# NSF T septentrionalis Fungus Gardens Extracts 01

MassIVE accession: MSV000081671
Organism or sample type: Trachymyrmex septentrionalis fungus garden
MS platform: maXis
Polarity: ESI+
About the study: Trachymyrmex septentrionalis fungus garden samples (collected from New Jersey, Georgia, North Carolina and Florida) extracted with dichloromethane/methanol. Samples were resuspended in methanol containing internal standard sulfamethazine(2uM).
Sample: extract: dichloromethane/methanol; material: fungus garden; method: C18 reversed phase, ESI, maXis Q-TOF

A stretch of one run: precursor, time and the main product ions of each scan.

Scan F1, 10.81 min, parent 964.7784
961.6848	100
841.6168	94
962.6694	78
599.5029	70
227.2002	60
601.5109	59
960.6655	53
261.2225	52
597.4824	45
493.3859	44

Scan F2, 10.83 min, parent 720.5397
720.5403	100
608.4153	60
496.2873	26
609.4203	18
548.3959	9
390.2595	8
436.2645	7
278.1385	7
324.1495	6
452.3008	4

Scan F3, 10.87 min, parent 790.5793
790.5750	100
788.6039	43
787.6061	26
509.3761	25
227.1258	21
506.3103	20
219.1734	17
618.4388	17
348.1765	15
493.3895	14

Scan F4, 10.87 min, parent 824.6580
491.3744	100
601.5171	85
507.3607	82
227.1278	75
509.3837	75
523.3588	73
617.5038	54
505.3611	52
771.6028	44
492.3730	39

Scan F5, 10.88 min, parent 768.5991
480.3301	100
424.2711	74
368.2097	49
442.2755	34
350.1942	29
526.4030	26
238.0699	26
481.3293	25
396.2751	22
554.4042	21

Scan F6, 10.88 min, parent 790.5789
790.5781	100
219.1742	37
493.3874	14
788.5917	13
787.5861	11
220.1749	10
509.3825	10
491.3781	9
602.5232	8
786.5907	8

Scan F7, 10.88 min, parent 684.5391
239.0556	100
221.0456	35
211.0632	13
408.3190	12
257.0662	11
240.0593	10
253.1046	9
351.1769	8
276.1982	6
664.6171	6

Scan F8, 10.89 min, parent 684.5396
239.0562	100
221.0442	33
195.0633	12
193.0496	11
295.1162	8
223.0632	8
240.0553	7
222.0483	7
313.1301	7
315.1405	6

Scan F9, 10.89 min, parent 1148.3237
355.0702	100
371.0999	99
429.0859	67
445.1204	47
299.0621	42
356.0729	39
430.0893	39
357.0703	39
359.0300	38
431.0882	30

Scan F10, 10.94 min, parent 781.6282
336.1437	100
290.1369	55
246.1476	36
318.1318	28
316.1214	26
244.1342	25
337.1488	13
334.1297	11
339.2875	11
392.2068	11

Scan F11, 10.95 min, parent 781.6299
336.1440	100
290.1382	44
318.1340	39
246.1472	33
244.1334	27
354.1555	19
337.1468	15
316.1210	13
292.1433	13
291.1427	10

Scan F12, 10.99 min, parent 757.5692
757.5693	100
645.4468	8
515.3797	3
646.4556	2
517.3761	2
317.3220	2
713.9598	1
516.3923	1
657.5036	1
285.1959	1

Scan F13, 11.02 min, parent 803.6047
801.6142	100
803.6116	80
801.5529	60
687.4776	46
505.3557	46
799.6037	39
673.4665	37
631.4517	30
494.3952	26
519.3331	24

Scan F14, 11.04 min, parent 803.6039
801.6225	100
803.5929	95
799.6019	48
561.3726	44
785.6007	43
489.3515	42
519.3578	30
687.4835	24
491.3838	22
800.6131	22

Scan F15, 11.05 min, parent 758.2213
299.0620	100
415.0361	66
359.0309	52
281.0505	49
225.0401	44
355.0722	42
239.0959	41
300.0662	32
360.0312	26
221.0878	25

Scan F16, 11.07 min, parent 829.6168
829.6151	100
827.6011	38
713.4899	29
699.4747	24
811.6104	24
487.3698	18
606.3887	18
495.4058	17
547.3922	16
658.4692	15

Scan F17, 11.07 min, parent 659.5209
659.5258	100
321.2432	27
546.3777	13
377.2609	7
378.2760	6
605.3756	5
656.4818	4
277.2284	4
355.2790	3
365.3754	3

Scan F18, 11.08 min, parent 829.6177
829.6189	100
699.4766	37
827.6088	25
657.4729	22
462.2974	20
487.3752	19
421.2218	19
531.3676	19
687.4828	18
812.6039	15

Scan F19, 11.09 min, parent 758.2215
299.0622	100
359.0287	66
415.0363	52
355.0693	41
281.0511	40
341.0191	37
239.0943	35
300.0615	29
429.0884	22
416.0392	21

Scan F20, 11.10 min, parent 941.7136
941.7071	100
939.7565	29
937.7585	29
697.2672	22
938.7391	15
769.5749	13
938.7795	13
629.2343	12
615.4976	11
314.2799	11

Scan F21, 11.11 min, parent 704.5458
322.1618	100
704.5355	75
286.1433	67
462.2835	61
304.1537	60
434.2919	48
350.1660	39
639.4982	35
245.1198	32
276.1627	28

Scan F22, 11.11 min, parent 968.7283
968.7239	100
808.6074	45
823.6091	45
837.5790	44
965.7042	38
966.6969	32
878.6233	31
841.6281	29
839.5930	28
966.7452	27

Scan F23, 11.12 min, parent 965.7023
965.7103	100
961.6899	76
838.5876	61
962.7054	61
339.1060	52
963.6772	50
877.6142	48
615.4987	48
837.5806	41
835.5774	41

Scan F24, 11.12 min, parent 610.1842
355.0690	100
299.0621	53
285.0090	47
239.0946	41
356.0704	34
418.9940	25
267.0009	16
400.9838	16
221.0833	16
357.0692	14

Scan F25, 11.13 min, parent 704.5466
322.1641	100
286.1438	82
462.2840	63
350.1568	58
304.1537	52
434.2928	49
704.5471	45
639.4968	40
546.4142	35
435.2917	28

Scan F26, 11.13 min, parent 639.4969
639.4952	100
409.3853	24
245.1316	18
637.6679	17
359.2548	16
420.3509	15
637.4973	15
592.5068	15
637.3535	14
279.2256	13

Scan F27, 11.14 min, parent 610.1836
355.0697	100
299.0612	45
285.0095	44
356.0696	36
239.0949	34
266.9978	18
418.9954	16
221.0853	15
357.0704	15
400.9857	15

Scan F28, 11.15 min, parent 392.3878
392.3866	100
364.3925	100
365.3997	33
292.3005	14
182.1594	14
292.3198	10
362.3792	10
375.3795	8
334.0409	7
366.3942	7

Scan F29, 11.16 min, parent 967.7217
967.7220	100
965.7164	69
838.5830	40
837.5721	35
390.1538	33
575.3817	32
837.6033	28
261.2276	27
551.2621	24
877.6138	23

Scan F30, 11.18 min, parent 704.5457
322.1651	100
350.1605	85
462.2853	78
286.1451	76
434.2878	68
304.1543	65
435.2934	25
245.1163	20
592.4197	20
546.4104	19
